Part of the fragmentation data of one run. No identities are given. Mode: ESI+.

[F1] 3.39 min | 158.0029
55.9350 23
78.9974 17
97.0079 31
106.9921 97
115.9641 12
117.9595 6
125.0025 100
128.9507 25
135.9452 13
146.9611 8

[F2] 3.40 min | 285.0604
55.0186 7
63.0002 3
69.0340 15
85.0288 5
97.0288 11
115.0392 5
127.0390 6
153.0181 100
154.0214 4
171.0286 4

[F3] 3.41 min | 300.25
57.0706 3
62.0189 3
69.0705 3
95.0861 4
99.1230 3
119.0852 3
145.1011 5
286.0465 100

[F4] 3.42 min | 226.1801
69.0704 27
81.0704 65
83.0860 84
95.0859 56
97.1015 50
107.0858 46
121.1013 48
163.1480 56
180.1745 100
226.1801 31

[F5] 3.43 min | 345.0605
114.0914 4
285.0392 11
301.0340 5
313.0338 100
314.0393 17
315.0125 13
329.0292 8
330.0364 90
331.0407 7
345.0598 75

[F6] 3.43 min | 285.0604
55.0185 8
63.0001 4
69.0340 14
97.0287 8
98.9845 7
115.0390 5
127.0390 7
153.0180 100
154.0212 13
171.0284 4

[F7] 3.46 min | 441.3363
85.0652 84
95.0860 55
107.0857 63
109.1012 59
121.1012 100
133.1012 66
135.1169 57
147.1167 67
187.1482 55
423.3253 78

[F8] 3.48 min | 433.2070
55.0549 7
83.0496 9
101.0600 3
111.0443 23
127.0755 6
129.0549 3
155.0702 100
156.0735 4
173.0808 19
217.1069 10

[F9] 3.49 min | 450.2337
55.0548 3
83.0496 3
111.0444 14
114.0911 6
127.0753 3
155.0702 100
156.0739 5
173.0808 26
217.1069 17
433.2102 6

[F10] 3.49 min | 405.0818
329.0282 10
343.0444 14
347.0393 6
357.0236 44
361.0545 21
372.0470 19
375.0343 100
376.0380 8
390.0580 51
405.0808 11

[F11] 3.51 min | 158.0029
55.9350 21
78.9974 20
97.0078 30
106.9921 100
115.9641 14
117.9595 7
125.0024 98
128.9506 26
135.9452 13
146.9610 7

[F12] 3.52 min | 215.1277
55.0548 19
69.0703 80
83.0495 21
95.0497 4
101.0599 100
111.0441 83
129.0546 46
147.0656 4
154.9413 5
215.1272 15

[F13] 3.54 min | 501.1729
63.9643 6
63.9679 22
114.0912 11
189.0517 24
217.0469 3
231.0621 4
247.0936 4
261.0735 21
276.0961 100
277.0999 10

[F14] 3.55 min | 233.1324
91.0545 100
92.0578 4
105.0700 8
117.0698 7
129.0698 54
145.1012 3
155.0853 16
173.1329 3
205.1007 8
233.1319 13

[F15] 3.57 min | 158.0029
55.9350 20
78.9974 19
97.0079 29
106.9921 98
115.9641 10
117.9595 6
125.0025 100
128.9507 26
135.9451 11
146.9611 6

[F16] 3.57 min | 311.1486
69.0339 7
79.0547 11
81.0340 15
85.0289 10
93.0703 36
98.0967 14
109.0287 7
121.1012 31
149.0959 100
167.1064 13

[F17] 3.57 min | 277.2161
67.0548 44
79.0547 47
81.0703 70
93.0702 100
95.0859 44
107.0858 72
121.1012 57
133.1008 40
135.1167 54
277.2160 55

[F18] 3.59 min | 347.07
286.0422 13
287.0459 4
313.0326 11
314.0371 100
315.0404 32
316.0153 14
330.0344 10
331.0397 93
332.0417 27
347.0654 22

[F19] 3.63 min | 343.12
57.0707 23
215.0702 70
217.0498 21
255.1010 18
269.0080 40
273.0392 32
286.0106 68
297.0033 19
301.0341 74
329.0289 100

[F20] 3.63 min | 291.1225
159.0804 22
170.0724 16
171.0802 15
187.0753 31
189.0907 14
204.0783 10
216.0780 25
231.1014 73
249.1119 100
291.1227 36

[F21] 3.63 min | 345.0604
285.0392 11
301.0341 4
312.0263 5
313.0339 100
314.0392 12
315.0133 12
329.0281 6
330.0365 90
331.0401 7
345.0601 63

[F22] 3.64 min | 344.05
269.0080 5
285.0388 10
286.0103 8
301.0336 10
313.0337 100
314.0414 6
315.0129 11
329.0287 17
330.0364 90
344.0519 9

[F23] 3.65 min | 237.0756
55.9350 11
169.9326 7
183.9121 15
191.0700 67
192.0736 5
201.9229 9
203.9382 4
213.9226 21
219.1737 7
237.0754 100

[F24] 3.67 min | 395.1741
57.0704 2
98.0965 100
99.0997 4
114.0911 2
182.1532 16
294.0896 2
311.1159 46
395.1751 4

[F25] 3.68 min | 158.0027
55.9350 20
78.9974 19
97.0078 33
106.9921 98
115.9641 13
117.9595 7
125.0024 100
128.9506 23
135.9451 13
146.9610 7

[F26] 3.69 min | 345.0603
114.0912 5
285.0383 14
286.0436 6
313.0337 100
314.0376 41
315.0107 13
329.0271 4
330.0364 87
331.0399 33
345.0598 61

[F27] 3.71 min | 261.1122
141.0700 10
159.0798 10
169.0647 6
170.0722 6
186.0671 14
189.0907 54
192.9619 12
201.0908 100
219.1014 70
222.0001 6

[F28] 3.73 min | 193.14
72.0448 4
100.0758 8
119.0490 100
120.0523 16
193.1412 11

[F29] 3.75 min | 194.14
63.9762 3
72.0448 4
100.0759 6
101.0791 5
119.0492 51
120.0525 100
121.0551 8
166.9952 4
185.0055 3
194.1438 8

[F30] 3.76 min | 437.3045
95.0857 54
133.1011 76
137.0959 100
145.1009 49
147.1165 45
149.0957 80
159.1165 59
173.1321 54
273.0749 48
437.3030 47

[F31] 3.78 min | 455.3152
95.0858 33
107.0857 30
109.1015 31
121.1013 35
133.1010 42
135.0803 61
137.0959 100
149.0959 56
159.1164 32
173.1322 29

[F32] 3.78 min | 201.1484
57.0341 25
57.0705 100
58.0739 3
67.0548 8
89.0600 14
103.0755 6
109.1013 10
127.1117 20
145.1221 9
201.1478 14

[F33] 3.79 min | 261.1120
123.0232 9
135.0230 26
159.0800 9
169.0646 12
174.0669 9
186.0671 14
189.0908 45
201.0907 100
219.1013 61
249.1280 10

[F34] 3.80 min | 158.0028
55.9350 18
78.9974 18
97.0078 31
106.9921 94
115.9641 13
117.9595 7
125.0025 100
128.9506 24
135.9451 12
146.9611 6

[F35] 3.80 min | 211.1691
71.0496 50
81.0703 17
95.0856 17
105.0700 35
107.0857 100
119.0856 14
123.1169 13
133.1010 17
135.1167 33
175.1478 23

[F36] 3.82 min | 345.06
114.0914 3
285.0344 13
301.0315 3
313.0334 100
314.0376 14
315.0128 12
329.0288 8
330.0360 95
331.0410 14
345.0593 79

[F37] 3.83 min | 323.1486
69.0705 17
195.0653 10
219.0649 5
221.0802 5
237.0756 100
238.0783 6
239.0551 13
249.0757 23
287.1271 5
305.1377 5

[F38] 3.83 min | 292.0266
220.9884 3
238.9998 100
240.0033 5
257.0104 38
269.0106 14
287.0203 3

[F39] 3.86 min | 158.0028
55.9351 18
78.9975 20
97.0079 30
106.9922 100
115.9643 15
117.9596 7
125.0026 95
128.9508 22
135.9453 11
146.9612 6

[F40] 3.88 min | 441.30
85.0652 42
95.0857 29
107.0855 27
121.1010 26
133.1013 27
135.1167 100
145.1009 37
147.1166 36
159.1167 33
203.1430 33

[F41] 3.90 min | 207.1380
119.0857 58
121.1014 69
131.0855 53
147.1167 100
149.0960 93
161.1324 60
165.1274 89
176.0831 54
184.9692 44
189.1273 88

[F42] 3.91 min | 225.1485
81.0703 31
93.0704 29
119.0859 28
121.1014 100
147.1168 45
149.0962 46
161.1324 75
165.0065 39
165.1273 29
189.1274 39

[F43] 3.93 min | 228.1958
55.0550 17
67.0549 28
69.0707 19
81.0704 40
83.0860 38
95.0860 100
97.1016 14
109.1015 50
133.1013 20
175.1481 15

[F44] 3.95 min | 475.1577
66.0007 2
66.0039 4
73.0242 1
114.0914 10
115.0946 1
121.1009 1
222.9830 1
384.3599 1
444.0951 1
475.1573 100

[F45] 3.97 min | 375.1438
135.0805 47
148.0514 34
161.0592 21
163.0750 50
181.0494 16
181.0855 19
189.0544 69
192.0414 39
298.1195 15
357.1328 100

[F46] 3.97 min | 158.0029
55.9351 16
78.9975 19
97.0079 26
102.0916 11
106.9922 100
115.9642 15
117.9595 7
125.0026 92
128.9508 22
135.9452 11

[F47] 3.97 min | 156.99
74.9380 28
78.9975 16
92.9484 9
97.0079 32
102.0916 6
106.9922 89
115.9642 94
125.0025 100
126.9553 5
133.9745 17

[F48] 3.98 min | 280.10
64.9696 7
81.0703 5
95.0857 5
149.0232 16
201.0461 37
202.0498 7
219.0566 100
220.0597 19
234.9515 4
280.0961 99

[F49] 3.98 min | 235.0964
57.0702 2
202.0621 20
220.0726 100
221.0765 8
235.0961 98

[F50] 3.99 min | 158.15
55.9351 21
78.9975 17
97.0079 30
102.0916 9
106.9922 95
117.9596 9
125.0026 100
128.9507 27
135.9453 13
158.1538 22

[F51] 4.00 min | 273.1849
81.0704 40
95.0858 12
105.0701 18
131.0855 17
133.1011 12
145.1012 16
159.1168 28
227.1791 100
229.1951 41
273.1850 32

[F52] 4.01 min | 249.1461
80.0236 8
93.0703 2
95.0858 3
133.1009 3
175.1092 12
203.9386 3
208.9444 3
217.1196 100
218.1234 9
226.9282 6

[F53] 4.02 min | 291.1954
67.0548 39
79.0548 49
81.0703 70
93.0702 50
105.0701 43
107.0858 49
119.0855 100
135.0806 75
145.1009 53
147.0803 57

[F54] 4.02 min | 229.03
63.9489 11
67.0546 3
95.0856 5
109.1012 4
186.0077 4
214.0024 100
215.0062 7

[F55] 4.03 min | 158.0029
55.9351 18
78.9975 20
97.0079 29
102.0916 7
106.9921 100
115.9642 14
117.9596 7
125.0025 97
128.9507 22
135.9453 11

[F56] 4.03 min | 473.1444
149.0231 100
175.0388 16
193.0493 49
341.0650 59
342.0694 7
359.0756 34
385.0912 58
386.0948 7
429.1176 27
473.1442 7

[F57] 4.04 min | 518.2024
63.9349 100
69.0414 5
114.0913 10
149.0231 8
385.0920 13
428.4150 5
434.9482 6
443.1213 6
473.1520 6
475.7148 6

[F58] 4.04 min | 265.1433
63.8967 16
137.0596 29
163.0752 48
177.0548 20
177.0907 42
191.0700 100
219.1376 26
229.1221 18
247.1326 68
265.1423 17

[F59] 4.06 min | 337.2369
63.9113 41
69.0704 100
93.0701 37
95.0859 55
107.0859 48
119.0857 41
121.1014 51
133.1011 43
135.0804 84
201.1278 46

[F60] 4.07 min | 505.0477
63.9593 18
250.9859 25
266.9808 21
268.9966 94
287.0067 12
367.0117 12
385.0219 22
395.0064 33
413.0174 100
414.0199 15

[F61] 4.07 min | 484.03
135.0440 14
159.1166 4
161.1325 4
266.9582 10
382.9844 100
383.9892 9
400.9932 7
410.9791 90
411.9830 10
428.9900 11

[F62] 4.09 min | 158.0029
55.9350 16
74.9380 6
78.9974 18
97.0078 28
106.9921 100
115.9641 15
117.9595 8
125.0024 90
128.9506 20
135.9452 10

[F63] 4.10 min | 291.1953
57.0342 23
67.0548 26
81.0704 19
95.0860 32
109.1015 23
123.0805 22
135.0807 20
137.0957 20
269.0111 22
291.1947 100

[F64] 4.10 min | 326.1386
74.0606 6
184.0396 5
185.0474 6
203.0573 6
213.0418 15
231.0528 11
244.0602 38
262.0706 100
263.0736 9
280.0959 6

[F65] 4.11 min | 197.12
119.0492 3
123.0805 5
133.0647 5
137.0597 4
151.0752 43
155.0701 15
165.0544 15
179.0701 100
180.0733 7
197.1170 70

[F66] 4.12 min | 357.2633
69.0704 28
81.0703 38
95.0858 100
107.0857 39
109.1014 25
119.0858 33
133.1012 28
145.1007 28
257.2265 29
275.2373 25

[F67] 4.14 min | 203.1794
81.0704 22
84.9601 24
95.0859 58
107.0858 32
109.1013 41
119.0856 19
121.1012 22
133.1011 23
147.1167 47
203.1793 100

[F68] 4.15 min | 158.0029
55.9351 17
74.9380 6
78.9975 19
97.0079 30
106.9922 100
115.9642 15
117.9597 8
125.0026 98
128.9508 20
135.9453 10

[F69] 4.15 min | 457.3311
107.0858 81
109.1013 72
119.0857 74
121.1014 83
133.1011 96
137.0962 100
145.1012 84
147.1168 72
149.0961 90
159.1165 93

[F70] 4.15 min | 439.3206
107.0858 69
121.1013 70
133.1013 76
137.0960 99
145.1011 86
147.1168 83
149.0960 81
159.1168 100
161.1324 78
173.1325 74

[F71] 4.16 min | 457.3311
64.0586 62
107.0859 71
133.1013 64
137.0960 100
145.1011 70
147.1168 59
149.0959 76
159.1166 84
161.1324 57
173.1323 71

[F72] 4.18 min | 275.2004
67.0548 32
81.0703 53
91.0545 43
93.0702 29
105.0701 70
107.0857 35
119.0855 68
133.1010 100
147.1167 56
275.1998 85

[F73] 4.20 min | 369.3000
57.0706 100
67.0549 63
69.0705 49
81.0704 99
93.0703 62
95.0859 95
107.0859 43
109.1014 44
121.1013 56
135.1168 43

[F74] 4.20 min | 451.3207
107.0859 66
121.1013 79
133.1012 92
137.0961 100
147.1169 60
149.0960 59
159.1168 53
161.1324 48
173.1326 60
187.1480 46

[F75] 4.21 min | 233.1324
91.0547 100
92.0580 4
105.0702 6
117.0701 7
129.0700 64
130.0732 4
155.0855 17
167.0856 3
205.1011 6
233.1325 18

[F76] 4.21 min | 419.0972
343.0449 5
346.0314 3
361.0548 6
371.0391 8
374.0251 4
375.0707 24
389.0500 100
390.0531 10
404.0735 26
419.0968 4

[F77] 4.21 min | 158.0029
55.9351 15
74.9381 6
78.9975 20
97.0080 29
106.9922 100
115.9643 17
117.9597 8
125.0026 94
128.9508 19
135.9453 9

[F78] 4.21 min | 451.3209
107.0858 67
109.1014 45
121.1014 79
133.1013 81
135.0805 51
137.0961 100
147.1168 52
149.0961 66
159.1168 56
173.1324 58

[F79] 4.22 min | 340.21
105.0338 6
114.0915 3
121.1015 3
149.0234 100
150.0266 10
165.9715 6
177.0546 4
235.1326 11
263.1276 37
264.1308 3

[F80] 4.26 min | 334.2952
57.0705 9
70.0656 17
86.0604 24
88.0761 50
114.0916 8
130.0862 25
186.1487 8
204.1592 31
260.2220 24
334.2947 100

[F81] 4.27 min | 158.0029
55.9351 16
74.9381 7
78.9975 19
97.0079 30
106.9922 98
115.9643 19
117.9596 10
125.0026 100
128.9508 18
135.9452 10

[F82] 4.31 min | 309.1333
69.0705 19
181.0495 11
205.0493 5
207.0650 7
223.0600 100
224.0632 6
225.0391 13
235.0599 24
273.1119 6
291.1225 5

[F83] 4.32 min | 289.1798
55.0548 7
57.0341 20
95.0860 7
107.0856 7
119.0858 12
135.0802 11
147.0806 8
159.0804 29
271.1689 15
289.1794 100

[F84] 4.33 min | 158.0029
55.9351 15
74.9381 7
78.9975 19
97.0079 30
106.9922 100
115.9642 18
117.9596 10
125.0026 97
128.9508 19
135.9453 9

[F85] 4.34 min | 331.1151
64.0301 63
64.0338 19
81.0705 6
123.0799 6
123.0967 6
285.8527 7
288.0624 12
299.0547 9
316.0574 100
317.0618 8

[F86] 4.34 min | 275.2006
81.0704 43
91.0546 45
95.0858 100
105.0700 80
107.0857 44
119.0855 77
133.1010 81
147.1167 52
201.1635 81
275.1999 61

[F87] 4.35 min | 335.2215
69.0705 100
95.0860 27
107.0860 24
131.0856 22
135.0804 45
149.0959 38
189.0908 41
201.1274 21
229.1220 29
247.1324 27

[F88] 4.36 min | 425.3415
85.0653 75
95.0859 98
107.0858 83
109.1014 93
119.0857 59
121.1013 91
133.1013 60
175.1480 93
187.1480 85
201.1636 100

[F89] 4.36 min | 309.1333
69.0705 23
181.0493 12
195.9814 3
207.0653 8
223.0599 100
224.0640 4
225.0391 14
235.0596 19
267.9665 5
273.1110 4

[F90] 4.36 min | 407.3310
85.0652 33
95.0859 35
109.1014 26
119.0856 26
121.1012 26
145.1011 27
159.1168 27
175.1478 30
187.1480 100
201.1636 100

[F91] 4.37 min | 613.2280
135.0440 10
427.1375 17
477.1942 9
482.1570 28
485.1603 11
503.1697 44
505.1857 45
535.1958 100
536.1988 13
553.2059 28

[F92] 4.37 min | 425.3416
85.0653 76
95.0859 97
107.0858 92
109.1015 96
121.1013 88
133.1013 80
135.1169 70
175.1482 85
187.1481 100
201.1637 82

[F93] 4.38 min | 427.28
95.0859 100
107.0858 84
109.1015 81
119.0855 66
121.1014 97
133.1009 60
137.0963 65
145.1010 64
159.1168 71
161.1324 59

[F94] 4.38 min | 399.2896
95.0859 71
107.0857 60
109.1015 52
121.1014 100
133.1014 53
135.1172 51
137.0961 67
215.1792 73
217.1586 54
243.1740 77

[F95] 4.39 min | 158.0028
55.9351 15
74.9381 8
78.9975 19
97.0079 31
106.9922 100
115.9642 20
117.9596 10
125.0026 97
128.9507 17
135.9453 9

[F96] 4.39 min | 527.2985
64.9719 12
114.0916 4
161.0593 4
193.0865 12
423.2865 2
467.2766 100
468.2803 16
527.2921 44

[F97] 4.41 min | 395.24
96.0811 3
98.0968 100
182.1538 14
195.0994 3
209.1144 11
235.1307 5
311.1169 46
312.1189 6
335.2187 5
395.2405 17

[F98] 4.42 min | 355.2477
64.0886 60
67.0548 57
81.0704 100
95.0860 83
107.0857 67
109.1015 60
119.0856 60
135.1169 54
145.1008 53
273.2213 89

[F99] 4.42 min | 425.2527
67.0547 30
81.0704 43
93.0702 40
95.0859 100
107.0858 45
109.1014 43
121.1013 52
133.1012 52
135.1169 37
291.1947 44

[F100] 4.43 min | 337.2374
69.0705 36
81.0704 33
95.0859 100
105.0702 26
119.0857 45
131.0856 26
133.1012 26
145.1011 30
147.1169 30
273.2209 33

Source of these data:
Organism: Euphorbiaceae
Mass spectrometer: Q-Exactive Plus
Preparation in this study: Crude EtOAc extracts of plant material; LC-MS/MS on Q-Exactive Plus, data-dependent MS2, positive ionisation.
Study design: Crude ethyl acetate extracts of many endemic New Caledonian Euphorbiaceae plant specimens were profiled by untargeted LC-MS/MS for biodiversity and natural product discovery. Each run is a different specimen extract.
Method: Q-Exactive Plus, ddMS2, positive mode
Setting: New Caledonia
Material: plant crude extract
Extract: ethyl acetate
Study: New Caledonian Euphorbiaceae part2
